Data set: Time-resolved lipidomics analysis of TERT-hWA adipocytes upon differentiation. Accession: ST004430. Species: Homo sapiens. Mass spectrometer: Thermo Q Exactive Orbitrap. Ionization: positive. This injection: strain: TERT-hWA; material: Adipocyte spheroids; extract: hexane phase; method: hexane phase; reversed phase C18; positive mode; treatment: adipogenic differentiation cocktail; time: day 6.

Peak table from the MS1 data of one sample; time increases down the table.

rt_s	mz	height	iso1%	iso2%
1224	762.8211	5.5e4	-	-
1227	523.4725	2.1e5	-	-
1227	827.7842	2.1e5	-	-
1227	812.7736	1.4e5	-	-
1227	970.7265	1.4e5	61	-
1227	892.7114	1.3e5	-	-
1227	1038.7164	1.1e5	-	-
1227	563.3698	7.2e4	-	-
1230	692.8357	2.2e5	-	-
1230	478.1788	5.6e4	-	-
1230	594.6018	4.7e4	-	-
1232	892.8312	1.9e5	73	-
1232	770.8518	1.7e5	-	-
1232	1186.8782	1.2e5	-	-
1232	462.1471	9.9e4	-	-
1232	479.3936	7.9e4	-	-
1232	385.7754	6.6e4	-	-
1235	713.5581	1.1e5	-	-
1235	270.9781	6.8e4	-	-
1238	735.5393	1.6e5	67	-
1238	638.6572	6.2e4	-	-
1240	777.8135	5.3e4	-	-
1243	957.7891	2.5e5	64	-
1243	921.7327	2.1e5	-	-
1243	909.7318	1.7e5	63	-
1243	973.7637	7.9e4	-	-
1243	290.2846	6.4e4	-	-
1246	817.6700	2.2e5	44	-
1246	914.8185	2.1e5	-	-
1246	272.2588	5.1e4	-	-
1249	504.3629	5.8e4	-	-
1251	947.7477	2.2e5	68	-
1251	577.5396	9.0e4	-	-
1251	470.8125	5.4e4	-	-
1254	978.8489	1.1e5	64	-
1254	919.7741	1.0e5	72	-
1254	349.0603	5.9e4	-	-
1254	709.5163	4.8e4	-	-
1254	442.3037	4.8e4	-	-
1254	304.3003	4.7e4	-	-
1257	851.7075	9.7e4	-	-
1257	288.1807	5.5e4	-	-
1257	285.1311	4.9e4	-	-
1257	332.9994	4.8e4	-	-
1257	265.1425	4.5e4	-	-
1259	563.8223	4.6e4	-	-
1262	940.8340	1.3e5	72	-
1262	857.7014	1.2e5	-	-
1262	945.7893	7.6e4	-	-
1262	372.1363	5.5e4	-	-
1262	391.1077	5.3e4	-	-
1262	356.3891	5.0e4	-	-
1265	896.8017	5.4e4	-	-
1267	276.2173	4.9e4	-	-
1270	975.7613	1.5e5	-	-
1270	915.8220	1.4e5	-	-
1270	944.8658	9.2e4	-	-
1270	359.2051	6.2e4	-	-
1270	257.0998	5.0e4	-	-
1273	972.8968	1.4e5	67	-
1273	958.8809	1.3e5	68	-
1273	603.5358	1.1e5	-	-
1273	902.7252	1.0e5	-	-
1273	902.7448	8.8e4	-	-
1273	429.3192	5.5e4	-	-
1275	815.7117	1.3e5	-	-
1275	441.7884	9.1e4	-	-
1275	368.2921	6.2e4	-	-
1275	283.1903	5.6e4	-	-
1278	289.1414	5.1e4	-	-
1278	272.2225	5.0e4	-	-
1278	557.4463	5.0e4	-	-
1281	949.7464	2.2e5	64	-
1281	946.8808	1.9e5	86	-
1281	577.5196	1.3e5	39	-
1281	326.2543	7.9e4	-	-
1283	876.7317	1.5e5	71	-
1283	919.8523	1.1e5	-	-
1283	939.7159	7.0e4	-	-
1283	304.3003	5.3e4	-	-
1286	293.2098	5.6e4	-	-
1286	262.1653	5.6e4	-	-
1286	974.8132	5.5e4	-	-
1286	372.1364	5.2e4	-	-
1289	787.8427	5.1e4	-	-
1291	959.8054	1.7e5	68	-
1291	751.5631	4.9e4	-	-
1294	934.8797	2.2e5	67	-
1294	892.8279	1.7e5	42	-
1294	920.8647	1.1e5	64	-
1294	980.8632	7.4e4	-	-
1294	385.2922	5.0e4	-	-
1294	308.2072	4.4e4	-	-
1297	921.7894	2.2e5	67	-
1297	964.7862	4.8e4	-	-
1299	942.8495	7.2e4	-	-
1299	352.9824	5.2e4	-	-
1299	541.4513	4.5e4	-	-
1302	949.7649	8.6e4	-	-
1302	332.3316	4.6e4	-	-
1305	866.8121	8.8e4	-	-
1305	325.2208	7.3e4	-	-
1305	295.2123	4.4e4	-	-
1308	450.3583	7.1e4	-	-
1308	709.5165	4.7e4	-	-
1310	446.8884	6.8e4	-	-
1310	271.0333	5.9e4	-	-
1310	271.2272	4.4e4	-	-
1313	911.7480	1.1e5	64	-
1313	430.2442	9.7e4	-	-
1313	271.1156	8.0e4	-	-
1313	334.8375	4.5e4	-	-
1316	310.9133	5.9e4	-	-
1316	274.1652	5.0e4	-	-
1316	381.3414	4.8e4	-	-
1318	317.1153	1.5e5	-	-
1318	338.2326	4.6e4	-	-
1318	588.5532	4.1e4	-	-
1321	843.7432	7.7e4	-	-
1321	488.9564	5.8e4	-	-
1321	285.1312	5.7e4	-	-
1324	951.7795	2.3e5	62	-
1324	351.0997	1.5e5	-	-
1327	818.7819	6.7e4	-	-
1327	959.8820	6.6e4	-	-
1327	267.1207	6.6e4	-	-
1327	429.3197	6.3e4	-	-
1327	885.7323	6.1e4	-	-
1327	283.1517	5.7e4	-	-
1327	311.1471	5.7e4	-	-
1327	329.1578	5.0e4	-	-
1329	961.8215	1.6e5	59	-
1329	481.2850	8.6e4	-	-
1329	470.2464	6.5e4	-	-
1329	394.3016	5.8e4	-	-
1332	925.7635	1.3e5	-	-
1332	442.3028	6.7e4	-	-
1332	686.4404	6.6e4	-	-
1332	434.7811	4.7e4	-	-
1335	614.8196	1.5e5	-	-
1335	344.8661	1.5e5	-	-
1335	558.8578	1.3e5	-	-
1335	363.9302	9.1e4	-	-
1335	378.9007	8.4e4	-	-
1335	332.0059	5.1e4	-	-
1337	490.8699	1.8e5	-	-
1337	324.2749	1.7e5	-	-
1337	319.2247	1.7e5	-	-
1337	548.8292	1.2e5	-	-
1337	682.8071	1.2e5	-	-
1337	777.8134	5.7e4	-	-
1337	519.3608	5.4e4	-	-
1337	298.2461	5.2e4	-	-
1337	832.2421	4.9e4	-	-
1340	562.3666	2.1e5	35	-
1340	412.8538	2.0e5	-	-
1340	369.3209	1.9e5	-	-
1340	515.8925	1.7e5	-	-
1340	369.3835	1.6e5	-	-
1340	314.2692	1.6e5	-	-
1340	300.2901	1.5e5	-	-
1340	480.8415	1.5e5	-	-
1340	403.2331	1.4e5	-	-
1340	411.1727	1.3e5	-	-
1340	679.6278	1.2e5	-	-
1340	386.1519	1.2e5	-	-
1340	429.4091	1.0e5	-	-
1340	301.2888	1.0e5	-	-
1340	286.9075	1.0e5	-	-
1340	369.3902	9.9e4	-	-
1340	427.8472	9.7e4	-	-
1340	333.3001	8.8e4	-	-
1340	684.8042	8.8e4	-	-
1340	689.6943	7.9e4	-	-
1340	538.8006	7.8e4	-	-
1340	709.8263	7.7e4	-	-
1340	604.7908	7.7e4	-	-
1340	606.7880	5.8e4	-	-
1340	326.2691	5.5e4	-	-
1340	541.4515	5.3e4	-	-
1343	257.2266	2.4e5	-	-
1343	287.2735	2.0e5	-	-
1343	546.8322	2.0e5	-	-
1343	259.2422	1.9e5	-	-
1343	658.6524	1.9e5	45	-
1343	583.8798	1.5e5	-	-
1343	433.3320	1.5e5	-	-
1343	982.8810	1.2e5	75	-
1343	313.2892	1.2e5	-	-
1343	273.2577	1.2e5	-	-
1343	933.8639	1.1e5	-	-
1343	675.6188	1.1e5	-	-
1343	616.8165	1.0e5	-	-
1343	651.8675	9.7e4	-	-
1343	675.7391	9.6e4	-	-
1343	306.2428	9.1e4	-	-
1343	1025.9901	8.7e4	-	-
1343	516.4270	8.7e4	-	-
1343	926.7663	8.4e4	-	-
1343	286.2380	7.7e4	-	-
